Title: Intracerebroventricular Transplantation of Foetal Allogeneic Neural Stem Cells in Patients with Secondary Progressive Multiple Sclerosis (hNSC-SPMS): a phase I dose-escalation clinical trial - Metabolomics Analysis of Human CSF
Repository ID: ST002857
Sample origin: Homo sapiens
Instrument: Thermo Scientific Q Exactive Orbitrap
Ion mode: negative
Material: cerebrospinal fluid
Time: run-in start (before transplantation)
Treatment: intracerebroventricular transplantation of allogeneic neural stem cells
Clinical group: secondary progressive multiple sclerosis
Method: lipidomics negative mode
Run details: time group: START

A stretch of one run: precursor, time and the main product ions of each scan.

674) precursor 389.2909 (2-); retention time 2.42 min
59.012 51
208.976 356
266.964 116
281.016 22
282.995 696
283.997 29
299.026 999
300.028 46
301.006 94
317.036 25
373.045 63

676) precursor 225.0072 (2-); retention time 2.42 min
74.989 999
76.986 294
93.000 618
94.997 302
149.009 377
151.005 572
208.975 325
208.994 643
243.036 451

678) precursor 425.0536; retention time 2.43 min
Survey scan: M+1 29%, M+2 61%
81.034 923
107.990 999
132.930 876
257.962 924

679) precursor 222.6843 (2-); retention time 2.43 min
74.989 999
93.000 482
149.009 779
206.997 501
241.038 297

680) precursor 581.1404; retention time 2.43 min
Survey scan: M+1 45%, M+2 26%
91.021 846
128.039 272
167.965 289
216.911 254
223.029 999
499.205 312
511.820 310
531.535 258
537.866 261

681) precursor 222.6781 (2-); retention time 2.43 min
74.989 999
93.000 479
149.008 692
206.996 418
241.039 311

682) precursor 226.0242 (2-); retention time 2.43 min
74.989 23
75.989 8
76.986 15
93.000 21
93.999 8
94.997 19
149.008 7
150.009 17
151.005 11
152.008 12
209.975 19
209.994 16
226.026 999
244.036 27

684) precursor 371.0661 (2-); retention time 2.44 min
70.530 42
89.041 465
95.807 43
95.965 49
149.009 302
191.401 44
195.328 42
204.642 45
218.904 49
223.028 999
240.263 53
240.543 51
246.853 45
339.003 68

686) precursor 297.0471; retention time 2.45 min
74.989 42
88.903 16
93.000 16
149.008 675
223.028 39
264.985 461
281.016 251
282.996 40
297.047 999

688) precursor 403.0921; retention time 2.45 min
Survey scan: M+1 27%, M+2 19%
89.041 115
165.004 21
222.993 23
264.985 350
281.016 143
282.994 77
297.011 63
299.026 134
301.006 43
313.042 999
315.021 34
371.063 28
387.061 103
403.090 27

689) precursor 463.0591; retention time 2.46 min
57.047 88
75.047 109
89.042 999
90.041 115
91.038 153
200.238 127
282.959 165
283.015 136
371.067 202
372.070 145
373.009 536
373.063 908
399.355 108
463.058 390

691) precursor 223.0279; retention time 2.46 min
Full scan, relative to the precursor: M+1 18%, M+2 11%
74.989 51
93.000 19
149.009 30
206.997 23
223.028 999

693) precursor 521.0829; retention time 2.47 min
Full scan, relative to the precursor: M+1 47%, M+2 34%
89.041 514
292.939 318
320.943 258
340.983 999
371.066 320
431.034 405
521.086 371

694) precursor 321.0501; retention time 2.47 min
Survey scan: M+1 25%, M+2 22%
59.012 129
223.027 646
261.042 266
279.040 999
321.051 720

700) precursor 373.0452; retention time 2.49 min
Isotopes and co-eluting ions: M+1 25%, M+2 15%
74.989 29
89.041 200
91.021 192
149.008 28
225.006 33
225.026 26
266.964 85
274.851 25
282.995 999
297.831 23
340.789 24
357.014 321
358.993 56
373.046 432

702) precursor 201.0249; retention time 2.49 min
59.012 999
157.035 39
159.014 42
201.025 107

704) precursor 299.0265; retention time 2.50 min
59.012 56
149.009 154
150.009 20
150.988 60
151.006 86
208.975 30
223.028 54
266.964 123
266.985 70
282.995 999
299.026 191

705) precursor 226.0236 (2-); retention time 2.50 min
74.989 25
75.989 14
76.986 15
93.000 25
93.999 11
94.997 11
98.020 9
150.009 19
151.006 15
163.043 9
209.975 35
209.994 25
226.026 999
244.036 21

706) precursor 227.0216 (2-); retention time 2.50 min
74.278 27
76.986 48
77.753 24
77.784 27
78.445 26
78.654 31
93.000 30
94.997 46
104.497 30
146.413 33
151.005 69
210.973 65
225.381 26
227.022 999

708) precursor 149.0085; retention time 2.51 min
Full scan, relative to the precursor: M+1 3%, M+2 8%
59.966 7
74.989 73
76.968 5
93.000 54
133.122 5
149.008 999

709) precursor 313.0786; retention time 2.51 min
74.989 102
91.021 999
93.000 135
223.028 23

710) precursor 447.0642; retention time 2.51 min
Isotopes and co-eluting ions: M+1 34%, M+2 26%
55.968 28
91.021 49
208.976 156
223.028 342
225.007 999
234.959 30
243.018 77
258.166 30
266.964 47
357.013 209
358.997 32
427.379 33
447.065 58

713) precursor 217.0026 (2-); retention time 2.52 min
50.320 20
59.012 999
86.862 24
141.936 23
174.992 390
183.623 25
217.002 158
238.542 28

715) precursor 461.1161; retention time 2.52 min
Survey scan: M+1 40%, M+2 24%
89.041 977
223.028 26
264.984 45
281.016 325
282.995 90
299.025 22
339.003 195
355.034 85
357.015 25
371.066 999
375.023 28
445.085 101
461.116 34

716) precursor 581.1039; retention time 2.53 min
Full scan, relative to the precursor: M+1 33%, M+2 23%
59.012 297
63.088 180
225.006 214
280.865 187
299.026 999
557.909 225

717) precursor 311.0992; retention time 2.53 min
51.899 133
89.041 754
132.141 169
193.829 147
194.234 219
212.199 195
221.050 267
279.038 193
311.099 999

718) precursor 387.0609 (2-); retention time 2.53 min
52.463 124
57.654 117
89.041 928
98.199 186
99.709 136
149.009 424
201.436 166
221.325 150
239.019 145
264.984 306
297.011 478
297.047 999
299.027 353
387.060 367

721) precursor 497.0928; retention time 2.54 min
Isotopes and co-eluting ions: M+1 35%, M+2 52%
64.923 723
80.116 715
204.863 964
232.116 806
316.076 999

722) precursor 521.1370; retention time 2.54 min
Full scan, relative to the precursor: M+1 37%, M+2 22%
59.012 427
89.041 788
281.016 210
282.995 209
299.026 251
339.003 123
340.982 440
355.036 51
371.066 999
398.971 64
415.001 82
431.033 190
445.086 110
461.115 127

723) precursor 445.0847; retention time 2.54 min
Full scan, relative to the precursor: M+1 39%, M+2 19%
89.041 999
264.983 32
282.995 127
339.003 93
355.035 420
357.014 71
445.085 441

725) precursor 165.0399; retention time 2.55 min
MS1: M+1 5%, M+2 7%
74.989 73
91.021 47
93.000 50
149.008 999
165.040 158

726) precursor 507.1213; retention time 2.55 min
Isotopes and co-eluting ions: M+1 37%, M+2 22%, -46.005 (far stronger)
59.012 67
89.041 539
208.976 32
223.029 43
225.008 90
281.015 160
282.995 80
299.027 81
339.001 123
355.035 54
371.066 999
416.984 40
445.086 105
461.117 128

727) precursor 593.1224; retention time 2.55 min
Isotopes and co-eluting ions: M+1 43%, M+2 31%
53.006 38
53.964 36
60.037 43
89.041 999
119.120 46
313.772 53
340.984 220
415.002 102
431.032 137
479.523 52
488.213 56
593.124 369

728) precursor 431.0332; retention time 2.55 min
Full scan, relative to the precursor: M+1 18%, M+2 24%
79.006 113
82.954 100
89.041 377
161.895 122
224.106 121
282.996 999
299.027 790
301.005 141
306.785 117
340.982 187
341.074 332
359.783 122
398.970 163
431.030 222

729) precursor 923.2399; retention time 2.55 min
89.041 447
281.016 201
282.996 74
299.026 106
339.003 109
355.034 72
371.066 999
389.077 24
445.086 117
461.116 289

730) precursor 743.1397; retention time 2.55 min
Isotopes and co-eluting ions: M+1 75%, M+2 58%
71.024 75
89.041 689
106.858 82
241.808 93
407.039 107
491.002 999
563.040 191
653.089 340
691.025 102

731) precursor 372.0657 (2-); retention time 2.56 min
89.041 999
90.041 164
90.046 66
149.009 60
223.028 165
224.029 185
281.013 59
282.017 167
282.994 104
283.996 64
340.004 120
341.298 54
360.698 59
372.068 259

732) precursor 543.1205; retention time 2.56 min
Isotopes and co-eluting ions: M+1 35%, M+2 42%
89.041 602
134.065 65
279.039 80
281.016 152
290.027 80
321.052 109
339.005 122
357.020 105
371.066 999
387.390 83
445.084 101
461.116 152
475.342 85
501.095 89

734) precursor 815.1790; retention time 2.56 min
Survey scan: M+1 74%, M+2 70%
65.095 159
89.041 999
148.886 180
252.716 173
433.384 227
490.999 565
613.929 200

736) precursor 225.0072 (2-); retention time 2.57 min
74.989 999
76.986 543
93.000 576
94.997 213
149.009 481
151.005 782
208.975 576
208.994 777
243.035 470

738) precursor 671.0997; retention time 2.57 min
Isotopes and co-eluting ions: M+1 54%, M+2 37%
61.014 21
236.006 25
445.415 28
491.000 999
509.203 30
511.211 35

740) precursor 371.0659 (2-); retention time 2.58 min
84.342 22
89.041 999
121.936 20
132.403 23
149.008 159
211.432 21
223.028 393
264.984 40
281.016 210
282.994 43
339.003 145
355.035 25
371.065 207
375.025 31

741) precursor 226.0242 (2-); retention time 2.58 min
74.989 21
75.989 13
76.986 13
93.000 28
94.997 20
123.117 8
150.008 20
151.005 9
152.006 15
201.201 8
209.975 23
209.994 24
226.026 999
244.036 23

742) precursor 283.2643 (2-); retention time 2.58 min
74.989 37
93.000 34
149.009 34
206.997 21
223.028 999
241.038 27
283.264 158

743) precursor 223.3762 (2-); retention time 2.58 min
59.966 101
74.989 999
93.000 476
149.008 708
206.997 490
207.997 95
241.039 214

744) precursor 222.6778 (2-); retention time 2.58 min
74.989 999
93.000 461
149.008 678
206.996 528
241.038 309

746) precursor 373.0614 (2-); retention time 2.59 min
89.041 226
91.021 134
93.000 24
208.976 24
223.029 29
225.006 22
225.026 23
266.963 82
282.995 999
284.975 27
357.014 258
358.996 33
375.024 33

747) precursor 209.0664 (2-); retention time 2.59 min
74.990 34
93.000 22
112.954 21
127.950 24
149.008 999
167.019 69
177.806 25

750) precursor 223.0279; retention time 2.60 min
74.989 50
93.000 22
149.009 35
206.996 24
223.028 999

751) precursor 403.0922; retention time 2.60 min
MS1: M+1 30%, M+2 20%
89.041 69
232.062 55
262.755 51
264.984 326
269.721 53
281.017 125
282.997 84
299.027 92
313.042 999
387.063 103

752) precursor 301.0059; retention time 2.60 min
92.982 171
183.057 167
210.955 591
227.108 305
282.996 982
284.995 999
301.006 939

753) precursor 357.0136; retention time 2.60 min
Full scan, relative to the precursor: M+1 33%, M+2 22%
129.878 132
149.009 337
223.028 142
253.124 150
281.015 198
297.047 707
299.027 199
315.058 218
357.014 999

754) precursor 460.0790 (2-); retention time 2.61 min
89.041 756
90.832 44
92.159 64
106.745 40
118.759 44
257.304 42
270.138 49
281.017 276
282.995 92
339.003 198
355.035 83
357.011 48
371.066 999
445.085 96

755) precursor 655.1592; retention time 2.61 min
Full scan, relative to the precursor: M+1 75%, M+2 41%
55.901 186
91.021 999
149.009 335
165.041 446
170.144 257
223.028 404
315.123 231

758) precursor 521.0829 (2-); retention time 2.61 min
59.012 495
89.041 702
281.015 213
282.996 168
299.026 188
339.003 103
340.982 313
371.066 999
398.970 58
415.001 93
431.033 154
445.084 88
461.117 135
521.083 246

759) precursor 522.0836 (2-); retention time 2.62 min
59.012 567
89.041 788
282.017 159
282.996 131
283.995 129
300.028 154
340.983 178
341.983 226
371.067 322
372.066 999
432.033 122
446.086 132
462.117 155
522.084 260

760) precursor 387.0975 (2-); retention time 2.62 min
52.061 38
74.989 108
89.041 76
91.021 70
93.000 140
149.009 955
152.802 39
165.040 999
176.380 41
228.668 39
264.985 164
281.016 68
297.047 724
299.027 119

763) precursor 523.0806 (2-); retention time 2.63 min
59.012 659
89.041 771
91.038 131
283.016 114
284.992 124
301.024 196
342.964 260
357.032 118
371.066 254
373.064 999
433.024 270
451.028 129
463.117 148
523.080 326

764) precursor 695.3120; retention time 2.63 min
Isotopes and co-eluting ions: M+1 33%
50.998 117
59.012 999
186.205 167
198.108 170
695.306 209

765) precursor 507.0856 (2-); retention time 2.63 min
59.012 153
61.698 40
89.041 616
155.844 41
225.007 541
281.016 196
282.996 125
299.027 77
339.003 107
352.528 45
371.066 999
416.981 48
445.084 94
461.116 210

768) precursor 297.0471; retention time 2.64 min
74.989 29
93.000 17
146.119 16
149.009 656
206.834 14
223.028 33
246.852 17
264.984 450
281.016 260
282.995 67
297.047 999

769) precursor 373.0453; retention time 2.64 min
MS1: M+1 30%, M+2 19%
89.041 215
91.021 215
93.000 29
149.009 26
223.028 57
224.028 25
225.006 37
225.025 49
266.965 90
282.995 999
357.014 256
358.994 55
373.044 439

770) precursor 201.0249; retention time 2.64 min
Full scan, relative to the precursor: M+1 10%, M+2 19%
59.012 999
157.035 53
159.014 54
201.025 88

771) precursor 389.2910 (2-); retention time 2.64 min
59.012 139
149.008 46
165.040 21
208.976 338
266.964 79
268.943 21
282.995 650
283.996 31
299.026 999
300.027 44
301.005 91
317.038 29
373.045 56

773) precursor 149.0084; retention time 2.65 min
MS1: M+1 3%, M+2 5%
65.013 5
74.989 56
93.000 81
149.008 999

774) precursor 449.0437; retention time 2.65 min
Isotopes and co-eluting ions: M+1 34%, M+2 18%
89.041 126
225.007 144
226.008 52
227.005 154
268.914 70
268.943 975
268.970 70
282.995 54
340.982 185
342.962 794
358.992 648
377.004 263
433.013 101
449.043 999

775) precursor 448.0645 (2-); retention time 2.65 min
58.183 100
66.243 103
89.042 370
90.013 116
90.041 110
208.976 175
223.028 132
225.007 999
226.008 594
266.467 119
269.314 111
358.017 428
363.740 137

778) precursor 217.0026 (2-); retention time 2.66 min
58.747 21
59.012 999
59.060 21
66.152 22
74.131 21
94.702 22
98.267 26
174.992 408
217.003 138

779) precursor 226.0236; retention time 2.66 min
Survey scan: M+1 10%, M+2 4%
56.034 8
74.989 19
75.989 15
76.986 15
93.000 18
94.997 17
150.008 14
151.004 12
151.045 10
209.976 25
209.996 18
226.026 999

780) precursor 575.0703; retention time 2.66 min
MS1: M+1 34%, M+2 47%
194.162 152
218.802 140
241.085 140
262.058 190
263.041 162
268.943 257
342.961 202
358.993 223
422.678 160
449.042 999

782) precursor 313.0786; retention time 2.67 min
74.989 140
91.021 999
93.000 115
297.047 23

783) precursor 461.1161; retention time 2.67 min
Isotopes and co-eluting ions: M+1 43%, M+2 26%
89.041 935
264.983 34
281.016 301
282.995 68
339.003 186
355.035 87
357.015 35
371.066 999
445.084 89
461.116 32

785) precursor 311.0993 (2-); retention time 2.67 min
53.911 74
68.051 67
71.184 70
73.402 67
73.980 71
75.150 65
89.041 880
149.009 102
221.048 254
221.069 76
223.027 138
272.341 78
279.037 299
311.099 999

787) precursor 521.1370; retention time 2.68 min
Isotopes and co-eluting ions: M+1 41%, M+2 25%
59.012 510
89.041 694
281.016 234
282.995 217
299.026 212
339.003 133
340.983 408
342.962 66
371.066 999
398.971 74
415.003 109
431.033 176
445.082 108
461.117 104

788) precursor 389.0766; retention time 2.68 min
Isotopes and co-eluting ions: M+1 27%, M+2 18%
59.012 169
149.008 29
208.976 344
266.964 87
282.995 622
299.026 999
301.005 81
317.037 30
373.044 49

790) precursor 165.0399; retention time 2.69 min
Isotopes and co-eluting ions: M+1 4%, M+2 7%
74.989 62
91.021 44
93.000 59
149.008 999
165.040 152

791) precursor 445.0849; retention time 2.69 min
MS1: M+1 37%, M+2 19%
89.041 999
264.984 30
282.995 136
339.003 87
355.034 418
357.014 75
445.085 415

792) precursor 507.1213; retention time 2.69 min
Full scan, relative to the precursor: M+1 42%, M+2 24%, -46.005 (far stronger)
59.012 99
89.041 539
134.059 38
205.757 41
223.028 43
225.007 213
281.016 166
282.996 124
299.027 73
339.004 88
371.066 999
416.982 68
445.082 120
461.117 189

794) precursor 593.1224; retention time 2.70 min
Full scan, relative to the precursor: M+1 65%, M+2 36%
89.041 999
175.006 142
322.148 154
340.983 316
593.122 366

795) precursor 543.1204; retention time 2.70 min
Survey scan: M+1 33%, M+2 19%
89.041 490
142.067 179
223.268 146
256.729 189
313.993 164
371.066 999

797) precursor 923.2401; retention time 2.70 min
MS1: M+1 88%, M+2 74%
89.041 440
208.976 22
223.028 27
281.015 163
282.996 73
299.026 112
339.004 75
355.035 67
357.012 31
371.066 999
445.084 118
461.116 336
593.127 29
625.177 23

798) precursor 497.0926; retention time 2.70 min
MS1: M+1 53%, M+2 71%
61.079 833
65.067 830
88.973 898
189.902 989
374.090 999

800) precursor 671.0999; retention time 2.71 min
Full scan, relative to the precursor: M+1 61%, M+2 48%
56.056 33
61.372 39
79.907 40
100.814 45
122.668 36
491.001 999

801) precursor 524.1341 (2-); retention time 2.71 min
59.012 213
61.987 269
89.041 999
91.038 162
341.981 628
342.982 645
343.982 925
401.967 149
416.996 149
418.001 512
433.033 171
434.030 571
452.036 171
508.050 204

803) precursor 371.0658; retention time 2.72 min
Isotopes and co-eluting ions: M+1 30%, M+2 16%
89.041 999
149.008 209
223.028 551
264.984 35
281.015 130
311.101 33
339.003 88
371.067 124

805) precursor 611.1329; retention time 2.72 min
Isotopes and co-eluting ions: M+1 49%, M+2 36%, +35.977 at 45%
89.041 286
183.791 52
197.202 44
221.024 48
227.876 43
282.995 140
291.808 49
340.983 717
342.960 55
398.970 130
415.001 204
431.031 397
505.051 64
521.083 999

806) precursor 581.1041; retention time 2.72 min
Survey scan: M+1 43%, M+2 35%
59.012 137
89.041 394
91.021 168
165.039 95
223.028 250
282.995 223
299.026 146
340.983 857
415.001 201
431.032 397
449.042 90
481.550 73
490.999 241
521.083 999

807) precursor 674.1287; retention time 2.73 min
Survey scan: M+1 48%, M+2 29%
57.018 55
61.987 999
149.197 61
150.148 54
378.336 68
492.999 92
493.997 160
510.167 66
530.653 58

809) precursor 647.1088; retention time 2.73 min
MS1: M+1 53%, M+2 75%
189.975 220
291.195 201
326.376 218
340.983 743
476.005 224
521.083 999
565.974 240
587.799 229

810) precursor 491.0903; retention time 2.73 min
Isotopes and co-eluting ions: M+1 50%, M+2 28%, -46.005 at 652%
89.042 308
92.092 205
261.970 233
268.944 891
340.981 271
342.963 999
358.993 606
377.003 363
401.038 358
449.042 959

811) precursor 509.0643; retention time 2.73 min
56.961 122
89.041 355
173.920 142
268.944 486
342.963 319
371.069 204
373.062 767
418.961 999
449.042 751
463.116 185
